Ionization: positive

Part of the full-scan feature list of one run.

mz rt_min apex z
141.965 5.86 4.3e1 -
186.955 5.86 3.0e1 -
141.961 5.87 4.3e1 -
113.968 5.89 5.9e1 -
827.208 5.89 1.6e1 -
461.171 5.91 2.5e1 -
111.988 5.91 1.5e1 -
775.142 5.92 4.2e1 -
139.039 5.94 5.5e1 -
121.030 5.94 3.8e1 -
527.110 5.94 2.8e1 -
1137.137 5.95 6.1e1 -
689.150 5.95 5.1e1 -
1023.738 5.95 2.7e1 -
358.128 5.96 3.5e1 -
186.957 6.00 2.8e1 -
111.986 6.00 2.1e1 -
128.955 6.05 5.6e1 -
700.142 6.05 3.9e1 -
631.125 6.05 2.3e1 -
110.022 6.06 2.2e1 -
469.087 6.07 4.0e1 -
158.004 6.07 1.9e1 -
641.146 6.08 2.4e1 -
807.277 6.09 2.1e1 -
775.142 6.10 5.9e1 -
681.134 6.10 2.9e1 -
682.120 6.11 1.7e1 -
509.120 6.12 1.8e1 -
331.064 6.13 3.9e1 -
141.958 6.13 3.6e1 -
712.115 6.13 1.5e1 -
393.058 6.13 1.4e1 -
671.140 6.14 6.0e1 -
115.968 6.14 1.7e1 -
711.131 6.15 4.5e1 -
158.002 6.18 1.9e1 -
130.970 6.19 5.7e1 -
110.018 6.19 1.4e1 -
111.986 6.20 1.5e1 -
112.016 6.21 2.1e1 -
186.953 6.22 3.5e1 -
478.122 6.23 2.1e1 -
169.979 6.24 1.6e1 -
143.962 6.24 1.3e1 -
227.017 6.26 1.9e1 -
659.145 6.27 4.6e1 -
643.108 6.27 3.0e1 -
111.989 6.27 2.2e1 -
115.078 6.27 1.9e1 -
186.955 6.27 3.0e1 -
1048.095 6.28 1.4e1 -
171.991 6.32 1.7e1 -
179.141 6.33 3.7e1 -
509.108 6.33 2.3e1 -
399.179 6.34 7.0e1 -
430.104 6.34 6.2e1 -
161.130 6.34 1.9e1 -
141.961 6.35 3.9e1 -
111.990 6.35 2.0e1 -
669.127 6.36 6.5e1 1
613.109 6.36 3.6e1 -
442.240 6.37 2.1e1 -
111.986 6.39 2.3e1 -
139.993 6.39 1.2e1 -
447.192 6.40 5.7e1 -
110.019 6.40 1.5e1 -
157.997 6.41 1.5e1 -
112.965 6.42 1.2e1 -
761.164 6.44 3.3e1 -
112.018 6.44 2.5e1 -
128.954 6.45 5.8e1 -
141.964 6.45 3.7e1 -
269.131 6.47 2.9e1 -
1048.336 6.47 1.3e1 -
186.955 6.49 3.7e1 -
112.021 6.49 2.9e1 -
100.513 6.49 1.5e1 -
169.983 6.50 1.3e1 -
112.960 6.55 1.3e1 -
186.953 6.55 2.8e1 -
158.007 6.56 1.4e1 -
186.956 6.62 3.7e1 -
1461.759 6.62 3.3e1 -
169.976 6.66 1.5e1 -
159.961 6.68 1.4e1 -
113.968 6.71 6.3e1 -
112.964 6.73 1.4e1 -
141.963 6.75 4.7e1 -
130.970 6.77 6.5e1 -
110.022 6.79 2.2e1 -
821.151 6.82 3.3e1 1
111.989 6.82 2.4e1 -
285.158 6.83 4.8e1 -
111.984 6.87 1.9e1 -
139.990 6.87 1.4e1 -
791.158 6.88 2.6e1 -
186.956 6.89 4.0e1 -
158.005 6.92 1.6e1 -
115.969 6.93 2.2e1 -
169.975 6.94 1.6e1 -
130.970 7.00 6.5e1 -
130.967 7.04 6.3e1 -
141.962 7.04 5.0e1 -
861.145 7.04 2.1e1 -
1463.531 7.04 1.3e1 -
821.149 7.05 2.4e1 -
557.120 7.05 2.4e1 -
491.101 7.05 2.0e1 -
159.969 7.06 1.5e1 -
100.511 7.07 1.7e1 -
839.176 7.12 2.6e1 -
713.160 7.14 2.6e1 -
475.304 7.14 1.3e1 -
374.270 7.15 5.5e1 -
186.958 7.15 2.7e1 -
365.121 7.16 5.5e1 -
115.965 7.17 1.9e1 -
360.257 7.18 4.3e1 -
107.089 7.18 1.3e1 -
235.164 7.19 3.7e1 -
680.381 7.19 3.6e1 -
1091.403 7.19 3.2e1 -
603.375 7.19 3.1e1 -
311.212 7.19 3.0e1 -
346.244 7.19 2.7e1 -
732.289 7.19 2.5e1 -
362.113 7.19 1.4e1 -
257.180 7.20 5.9e1 -
177.127 7.20 4.7e1 -
159.118 7.20 4.3e1 -
367.165 7.20 4.1e1 -
387.129 7.20 3.2e1 -
621.388 7.20 2.8e1 -
133.104 7.20 2.4e1 -
135.119 7.20 2.3e1 -
239.175 7.20 1.7e1 -
171.101 7.20 1.6e1 -
382.140 7.20 1.4e1 -
307.074 7.20 4.4e1 -
213.148 7.20 3.9e1 -
557.126 7.23 2.8e1 -
169.978 7.24 1.9e1 -
128.954 7.25 4.5e1 -
497.106 7.26 7.7e1 1
110.020 7.26 2.0e1 -
186.953 7.27 3.5e1 -
100.512 7.27 1.8e1 -
111.983 7.29 2.6e1 -
425.149 7.30 4.6e1 -
659.079 7.32 1.3e1 -
528.110 7.35 5.2e1 -
186.956 7.36 4.5e1 -
112.019 7.39 3.2e1 -
111.981 7.39 1.9e1 -
139.990 7.39 1.4e1 -
141.964 7.41 4.6e1 -
186.959 7.41 3.5e1 -
112.964 7.41 1.4e1 -
154.998 7.44 1.2e1 -
113.968 7.45 6.2e1 -
141.958 7.45 4.0e1 -
186.955 7.46 3.4e1 -
115.968 7.46 3.1e1 -
401.159 7.46 2.0e1 -
158.003 7.48 1.5e1 -
1463.915 7.48 1.3e1 -
169.974 7.49 1.6e1 -
324.075 7.52 1.5e1 -
283.053 7.54 2.3e1 -
251.116 7.55 2.3e1 -
362.269 7.56 4.5e1 -
699.366 7.56 1.6e1 -
135.121 7.57 3.2e1 -
617.240 7.57 2.2e1 -
165.125 7.58 6.9e1 -
613.260 7.58 6.7e1 1
147.118 7.58 5.9e1 -
369.173 7.58 3.8e1 -
121.105 7.58 2.1e1 -
389.143 7.59 2.4e1 -
110.025 7.59 1.6e1 -
376.279 7.60 4.9e1 -
278.207 7.61 5.6e1 -
597.250 7.61 1.8e1 -
107.088 7.61 1.6e1 -
507.337 7.62 6.5e1 -
367.125 7.62 2.8e1 -
723.320 7.62 1.3e1 -
213.144 7.63 6.3e1 -
376.284 7.63 5.7e1 -
267.057 7.63 4.4e1 -
362.273 7.63 4.4e1 -
348.255 7.63 3.8e1 -
1097.452 7.63 3.0e1 1
297.234 7.63 1.6e1 -
384.145 7.63 1.5e1 -
390.132 7.63 1.4e1 -
507.326 7.64 6.9e1 -
712.344 7.64 3.9e1 -
736.323 7.64 3.0e1 -
686.395 7.64 1.8e1 -
490.333 7.64 1.5e1 -
768.258 7.64 1.3e1 -
177.127 7.64 5.7e1 -
128.952 7.64 3.5e1 -
171.100 7.64 1.9e1 -
600.260 7.65 2.5e1 -
427.165 7.65 1.8e1 -
115.968 7.65 1.5e1 -
130.971 7.66 3.8e1 -
186.956 7.67 2.8e1 -
112.017 7.67 2.4e1 -
137.134 7.69 3.1e1 -
121.103 7.69 2.5e1 -
105.074 7.69 2.3e1 -
133.106 7.70 2.9e1 -
272.078 7.70 1.6e1 -
123.080 7.70 1.4e1 -
180.143 7.71 6.6e1 -
180.146 7.73 7.3e1 -
536.110 7.73 1.5e1 -
485.211 7.74 7.5e1 -
237.140 7.74 7.5e1 1
137.135 7.74 3.9e1 -
119.090 7.75 4.5e1 -
133.102 7.75 4.0e1 -
135.118 7.75 3.3e1 -
487.194 7.75 3.0e1 -
749.236 7.75 2.9e1 -
480.196 7.75 2.5e1 -
309.087 7.75 1.8e1 -
239.059 7.75 2.1e1 -
158.005 7.77 1.8e1 -
186.953 7.78 3.4e1 -
111.987 7.81 2.4e1 -
110.020 7.81 2.2e1 -
110.023 7.82 1.7e1 -
171.991 7.83 1.4e1 -
100.515 7.84 2.0e1 -
169.977 7.85 1.8e1 -
115.965 7.85 1.6e1 -
115.972 7.86 1.6e1 -
351.201 7.89 1.5e1 -
158.006 7.89 1.3e1 -
186.957 7.90 4.4e1 -
156.972 7.91 1.5e1 -
115.969 7.91 1.8e1 -
111.523 7.92 1.5e1 -
111.991 7.94 2.6e1 -
100.511 7.94 1.6e1 -
130.970 7.95 6.2e1 -
139.990 7.95 1.9e1 -
158.000 7.95 1.3e1 -
141.963 7.97 5.4e1 -
169.977 7.97 2.0e1 -
110.021 7.98 2.3e1 -
159.959 7.99 1.5e1 -
154.993 8.00 1.6e1 -
115.964 8.00 1.3e1 -
156.975 8.02 1.7e1 -
558.130 8.05 2.0e1 -
111.988 8.06 2.5e1 -
126.962 8.07 1.3e1 -
186.954 8.09 4.3e1 -
158.001 8.13 1.5e1 -
169.977 8.13 2.0e1 -
139.991 8.13 1.6e1 -
149.025 8.14 1.9e1 -
113.967 8.16 5.3e1 -
115.969 8.18 2.2e1 -
154.988 8.20 2.2e1 -
143.964 8.20 1.3e1 -
112.963 8.24 1.5e1 -
186.958 8.26 4.6e1 -
184.978 8.28 1.4e1 -
112.019 8.29 4.7e1 -
228.185 8.30 1.5e1 -
141.960 8.31 4.5e1 -
111.990 8.35 2.5e1 -
139.992 8.35 1.8e1 -
141.960 8.36 4.0e1 -
111.521 8.38 1.6e1 -
139.987 8.39 1.7e1 -
158.001 8.41 1.4e1 -
141.963 8.42 4.9e1 -
182.983 8.44 1.4e1 -
158.154 8.44 1.3e1 -
112.966 8.46 1.4e1 -
100.513 8.48 1.9e1 -
265.096 8.52 3.5e1 -
145.942 8.52 1.3e1 -
186.954 8.55 3.8e1 -
113.023 8.57 1.3e1 -
139.987 8.59 1.8e1 -
100.512 8.61 2.0e1 -
111.985 8.62 2.4e1 -
112.962 8.62 1.6e1 -
265.096 8.66 3.8e1 -
186.959 8.68 4.6e1 -
115.968 8.69 2.1e1 -
128.955 8.70 5.7e1 -
130.969 8.72 5.5e1 -
154.999 8.73 1.8e1 -
113.968 8.75 6.6e1 -
241.868 8.77 1.3e1 -
111.980 8.79 2.1e1 -
100.514 8.79 1.7e1 -
111.522 8.79 1.7e1 -
100.511 8.81 1.5e1 -
186.957 8.82 3.8e1 -
141.958 8.82 3.4e1 -
112.963 8.82 1.5e1 -
130.971 8.85 5.1e1 -
139.989 8.86 1.9e1 -
158.005 8.88 1.4e1 -
186.957 8.90 4.4e1 -
169.976 8.90 1.3e1 -
143.958 8.91 1.2e1 -
333.184 8.93 1.8e1 -
139.993 8.97 1.7e1 -
141.963 9.01 4.3e1 -
113.967 9.01 5.2e1 -
184.982 9.06 1.5e1 -
112.962 9.06 1.3e1 -
111.986 9.07 1.9e1 -
111.526 9.07 1.7e1 -
323.027 9.09 1.7e1 -
143.962 9.09 1.4e1 -
486.068 9.10 6.3e1 -
425.114 9.10 5.9e1 -
797.275 9.10 3.8e1 -
489.210 9.11 4.2e1 -
827.198 9.12 2.6e1 -
440.068 9.12 1.9e1 -
489.074 9.12 3.6e1 -
826.201 9.13 3.0e1 -
281.092 9.14 5.4e1 1
369.156 9.14 4.2e1 -
411.144 9.14 2.3e1 -
426.123 9.14 1.5e1 -
405.186 9.15 4.8e1 -
369.148 9.15 4.3e1 -
389.164 9.16 7.2e1 -
169.976 9.17 1.5e1 -
828.193 9.17 1.3e1 -
792.322 9.17 1.4e1 -
419.197 9.18 4.8e1 -
154.984 9.18 1.4e1 -
488.232 9.19 3.1e1 -
147.065 9.19 2.2e1 -
234.995 9.20 1.2e1 -
182.984 9.22 1.4e1 -
158.006 9.23 1.9e1 -
130.970 9.28 4.9e1 -
117.964 9.32 1.2e1 -
275.191 9.33 1.4e1 -
111.521 9.34 1.3e1 -
186.956 9.35 3.9e1 -
128.952 9.36 4.4e1 -
141.963 9.38 3.9e1 -
111.524 9.42 2.0e1 -
110.022 9.43 2.7e1 -
432.205 9.43 1.7e1 -
117.960 9.45 1.3e1 -
316.271 9.46 3.8e1 -
111.987 9.46 1.6e1 -
158.006 9.46 1.4e1 -
433.211 9.46 1.4e1 -
100.513 9.47 2.6e1 -
139.994 9.48 1.8e1 -
228.264 9.49 1.4e1 -
316.265 9.51 2.6e1 -
113.968 9.54 5.8e1 -
113.016 9.56 1.4e1 -
169.975 9.58 1.7e1 -
112.966 9.58 1.7e1 -
139.990 9.61 3.0e1 -
115.969 9.61 2.8e1 -
128.954 9.64 4.3e1 -
154.989 9.64 1.5e1 -
140.988 9.66 1.3e1 -
186.959 9.67 3.8e1 -
275.188 9.70 2.4e1 -
143.960 9.71 1.2e1 -
944.023 9.72 4.0e1 -
953.618 9.72 2.9e1 -
111.522 9.72 1.5e1 -
943.202 9.72 1.2e1 -
1179.264 9.73 5.8e1 2
953.219 9.73 4.9e1 -
115.970 9.73 2.4e1 -
1193.316 9.73 1.4e1 -
1191.522 9.74 4.8e1 -
944.416 9.74 4.4e1 -
947.621 9.74 2.9e1 -
1183.282 9.74 2.5e1 -
947.204 9.74 2.3e1 -
944.836 9.74 2.2e1 -
1190.765 9.74 1.9e1 -
